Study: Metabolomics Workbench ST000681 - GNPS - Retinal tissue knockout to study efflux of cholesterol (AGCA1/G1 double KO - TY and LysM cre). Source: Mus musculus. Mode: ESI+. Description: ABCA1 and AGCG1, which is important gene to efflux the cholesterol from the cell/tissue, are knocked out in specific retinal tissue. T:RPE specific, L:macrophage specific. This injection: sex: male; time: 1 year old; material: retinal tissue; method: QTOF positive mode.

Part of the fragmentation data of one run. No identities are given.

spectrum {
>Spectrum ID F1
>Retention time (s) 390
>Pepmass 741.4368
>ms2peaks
184.074:10 185.077:5 186.079:6 737.573:28 738.582:100
739.580:40
}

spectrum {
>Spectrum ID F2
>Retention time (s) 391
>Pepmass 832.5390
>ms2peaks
184.074:26 810.601:100
}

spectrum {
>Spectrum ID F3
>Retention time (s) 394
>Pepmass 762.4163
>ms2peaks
125.001:5 184.074:100 185.076:40 186.078:23 609.526:4
757.624:13 760.163:9
}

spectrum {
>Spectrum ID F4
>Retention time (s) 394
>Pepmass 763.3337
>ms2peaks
184.074:100 185.077:39 186.079:26 761.165:5
}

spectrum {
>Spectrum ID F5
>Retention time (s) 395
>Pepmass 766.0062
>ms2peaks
184.074:25 185.078:10 186.079:8 625.513:13 763.596:100
}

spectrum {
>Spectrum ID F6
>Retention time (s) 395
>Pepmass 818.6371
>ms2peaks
184.074:18 385.275:24 390.277:10 633.521:8 760.585:100
774.543:40 818.632:23
}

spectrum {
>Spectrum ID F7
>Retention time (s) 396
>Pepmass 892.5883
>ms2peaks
184.074:22 751.564:38 760.584:82 774.541:7 818.629:15
834.598:100 860.605:37 892.593:56
}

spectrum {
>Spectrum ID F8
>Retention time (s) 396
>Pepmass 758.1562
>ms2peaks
184.074:100 185.076:13 279.269:7 583.507:39
}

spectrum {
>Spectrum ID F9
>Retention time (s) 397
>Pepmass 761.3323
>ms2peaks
125.000:8 184.073:100 184.856:6 184.962:5 185.075:35
758.622:4 759.163:17
}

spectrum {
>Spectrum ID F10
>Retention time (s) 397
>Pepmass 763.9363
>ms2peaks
125.000:4 184.074:100 185.077:33 186.078:16 761.590:68
}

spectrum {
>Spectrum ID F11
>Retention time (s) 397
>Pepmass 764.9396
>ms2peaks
184.074:100 185.077:44 186.077:41 187.080:7 579.540:10
580.541:5 623.497:9 624.509:5 761.589:28
}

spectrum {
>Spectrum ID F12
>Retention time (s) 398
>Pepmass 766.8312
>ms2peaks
184.074:14 185.077:5 186.079:5 623.502:4 625.515:32
763.592:95 764.595:100
}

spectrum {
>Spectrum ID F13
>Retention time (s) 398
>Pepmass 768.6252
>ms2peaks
184.074:44 625.520:12 627.535:100 760.584:7 763.596:15
764.599:16 766.559:15
}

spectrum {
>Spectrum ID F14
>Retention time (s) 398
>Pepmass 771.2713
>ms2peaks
184.074:17 627.535:51 760.590:7 768.583:100
}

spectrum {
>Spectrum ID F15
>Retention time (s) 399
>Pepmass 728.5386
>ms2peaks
266.285:4 337.275:77 364.261:30 551.499:11 559.502:20
587.527:11 692.527:5 700.527:100 728.545:23
}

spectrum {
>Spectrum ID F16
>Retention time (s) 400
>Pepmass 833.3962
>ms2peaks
184.074:31 786.602:100
}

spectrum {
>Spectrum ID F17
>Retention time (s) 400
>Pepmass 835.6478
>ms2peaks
125.001:8 184.073:100 184.857:7 185.075:32 525.375:5
832.943:28
}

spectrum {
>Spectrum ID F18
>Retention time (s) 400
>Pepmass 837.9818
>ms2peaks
184.074:100 185.077:30 186.078:14 835.604:95
}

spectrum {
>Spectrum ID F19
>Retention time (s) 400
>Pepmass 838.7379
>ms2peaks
184.074:100 185.077:42 186.078:35 187.080:7 653.546:30
835.608:7 835.942:7
}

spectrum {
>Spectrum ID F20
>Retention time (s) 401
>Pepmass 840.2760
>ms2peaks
184.073:9 655.564:32 838.613:100
}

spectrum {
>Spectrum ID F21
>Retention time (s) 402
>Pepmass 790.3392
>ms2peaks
184.073:100 185.077:37 186.078:32 187.081:6 605.550:58
635.537:24 649.515:17 748.582:4 776.560:31
}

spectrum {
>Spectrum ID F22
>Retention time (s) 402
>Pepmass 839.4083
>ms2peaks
184.074:14 185.076:7 186.078:6 605.546:25 649.518:9
654.545:6 776.557:5 789.608:100 790.531:9 790.609:75
}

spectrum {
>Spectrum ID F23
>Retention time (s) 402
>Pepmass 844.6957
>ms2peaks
184.073:20 605.550:9 654.550:5 786.598:100 789.609:35
790.606:32 839.613:31
}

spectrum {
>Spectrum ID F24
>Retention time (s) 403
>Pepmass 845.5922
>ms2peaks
184.074:21 786.600:100 787.602:56 789.607:17 790.604:16
834.599:6 839.610:16
}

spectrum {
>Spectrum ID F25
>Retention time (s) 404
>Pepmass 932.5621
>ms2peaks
184.073:14 761.566:5 761.599:11 786.600:74 787.603:71
788.496:18 789.486:10 789.618:8 790.612:8 834.599:90
839.622:8 844.644:11 845.644:9 848.586:100 856.587:8
872.537:5 917.628:22 917.740:7 932.570:64
}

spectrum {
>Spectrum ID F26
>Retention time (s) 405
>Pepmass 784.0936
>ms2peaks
184.074:19 185.077:5 385.273:5 762.590:100
}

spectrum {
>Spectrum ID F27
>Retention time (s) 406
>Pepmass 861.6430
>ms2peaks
184.074:100 185.077:8 762.589:8
}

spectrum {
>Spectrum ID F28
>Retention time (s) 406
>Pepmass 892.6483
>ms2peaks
184.074:16 834.600:41 860.613:30 861.620:100 892.649:11
}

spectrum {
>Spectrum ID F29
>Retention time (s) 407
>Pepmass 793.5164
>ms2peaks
341.306:7 342.309:5 354.279:4 355.283:4 650.463:6
651.534:77 652.536:100 653.612:12 654.013:12 654.222:11
654.405:12 654.596:10 791.029:5
}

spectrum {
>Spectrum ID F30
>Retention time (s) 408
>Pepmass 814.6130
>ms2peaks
184.074:67 651.530:4 673.517:23 771.495:17 810.604:100
}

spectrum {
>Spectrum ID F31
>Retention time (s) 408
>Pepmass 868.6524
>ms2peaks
184.074:15 649.517:5 651.539:5 673.516:4 773.509:6
810.602:100 814.540:32 820.594:14 832.586:43 868.653:23
}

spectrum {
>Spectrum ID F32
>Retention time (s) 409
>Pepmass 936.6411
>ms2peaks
184.074:24 727.565:5 793.557:5 810.604:100 814.539:9
820.600:5 832.580:21 868.648:19 936.651:90
}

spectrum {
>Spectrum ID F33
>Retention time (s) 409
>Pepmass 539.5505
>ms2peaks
264.269:35 265.272:40 282.280:5 283.282:6 503.500:10
521.512:100
}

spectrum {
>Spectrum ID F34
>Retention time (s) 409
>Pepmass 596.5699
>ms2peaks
59.063:7 253.273:4 264.270:38 265.272:44 282.279:5
283.284:6 503.501:9 521.512:100 539.522:15 596.571:16
}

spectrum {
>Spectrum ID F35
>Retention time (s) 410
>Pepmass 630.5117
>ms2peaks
264.270:23 265.272:26 283.282:5 285.242:22 503.502:8
521.511:100 539.520:12 596.570:44 613.491:5 630.507:15
}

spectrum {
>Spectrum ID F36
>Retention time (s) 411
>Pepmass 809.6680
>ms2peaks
184.073:22 651.534:100 716.551:5
}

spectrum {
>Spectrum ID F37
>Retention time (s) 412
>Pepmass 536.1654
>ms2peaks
149.045:11 167.055:12 223.064:6 239.094:8 281.049:11
283.032:4 299.063:83 344.977:10 359.026:9 415.037:19
503.105:32 519.136:30 536.164:100
}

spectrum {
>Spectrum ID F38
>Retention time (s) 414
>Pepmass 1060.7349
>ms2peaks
184.074:11 774.604:10 848.614:100 886.629:47 1060.739:66
}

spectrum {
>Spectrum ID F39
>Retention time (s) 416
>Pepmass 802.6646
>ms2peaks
184.074:17 413.306:6 579.535:5 623.517:9 720.587:6
744.591:100 764.564:21
}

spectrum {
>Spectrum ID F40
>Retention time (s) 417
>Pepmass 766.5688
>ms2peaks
363.290:14 389.306:3 390.277:6 611.539:28 625.518:4
707.498:15 746.606:36 752.562:61 766.570:100
}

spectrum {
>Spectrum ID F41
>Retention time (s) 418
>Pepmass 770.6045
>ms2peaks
184.074:11 341.306:9 342.309:5 627.536:36 628.539:12
629.542:100 768.557:6
}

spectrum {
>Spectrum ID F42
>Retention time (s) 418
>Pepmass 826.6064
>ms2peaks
605.551:6 627.533:7 629.543:5 649.513:22 734.569:7
747.492:10 768.557:5 770.583:10 790.538:100 826.613:16
}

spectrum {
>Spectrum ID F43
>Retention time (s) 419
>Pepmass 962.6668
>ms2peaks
184.074:15 605.551:3 627.535:12 629.545:3 649.518:10
734.575:3 747.497:6 768.552:9 770.571:3 790.536:65
790.625:9 826.609:26 962.663:100
}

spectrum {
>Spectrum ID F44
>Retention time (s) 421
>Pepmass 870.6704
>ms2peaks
184.074:73 741.624:4 759.639:100 812.617:47 870.667:16
}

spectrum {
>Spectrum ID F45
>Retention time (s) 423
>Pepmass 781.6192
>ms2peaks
294.316:12 307.300:10 385.275:100 392.293:41 635.538:18
722.543:4 776.560:15 781.612:24
}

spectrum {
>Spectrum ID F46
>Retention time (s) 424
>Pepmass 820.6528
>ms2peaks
184.074:15 762.600:100 820.642:35
}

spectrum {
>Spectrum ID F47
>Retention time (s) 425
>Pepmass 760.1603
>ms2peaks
184.074:100 185.076:10 574.517:62
}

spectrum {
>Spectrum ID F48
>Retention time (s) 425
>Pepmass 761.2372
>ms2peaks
184.074:100 185.076:17 574.516:8 759.636:10
}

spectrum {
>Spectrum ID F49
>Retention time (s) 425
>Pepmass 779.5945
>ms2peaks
184.074:11 385.275:26 386.279:67 387.282:69 388.285:34
389.306:9 390.307:13 392.294:17 393.298:34 394.300:32
395.303:13 510.291:6 636.545:9 637.547:8 638.555:57
760.622:27 761.611:100 777.087:4
}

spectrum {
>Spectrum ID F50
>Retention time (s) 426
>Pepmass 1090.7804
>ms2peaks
184.074:16 762.605:6 838.633:65 862.635:100 1090.787:95
}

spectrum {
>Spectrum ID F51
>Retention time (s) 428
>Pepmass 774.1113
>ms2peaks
184.074:34 264.272:8 283.265:7 307.301:16 313.271:5
516.525:11 534.523:42 552.558:5 577.526:7 610.591:100
622.312:10 622.414:6 631.548:4 633.517:5 633.563:11
635.539:88 639.471:5 639.550:5 639.634:59 731.494:5
762.574:5 762.616:11 763.607:22
}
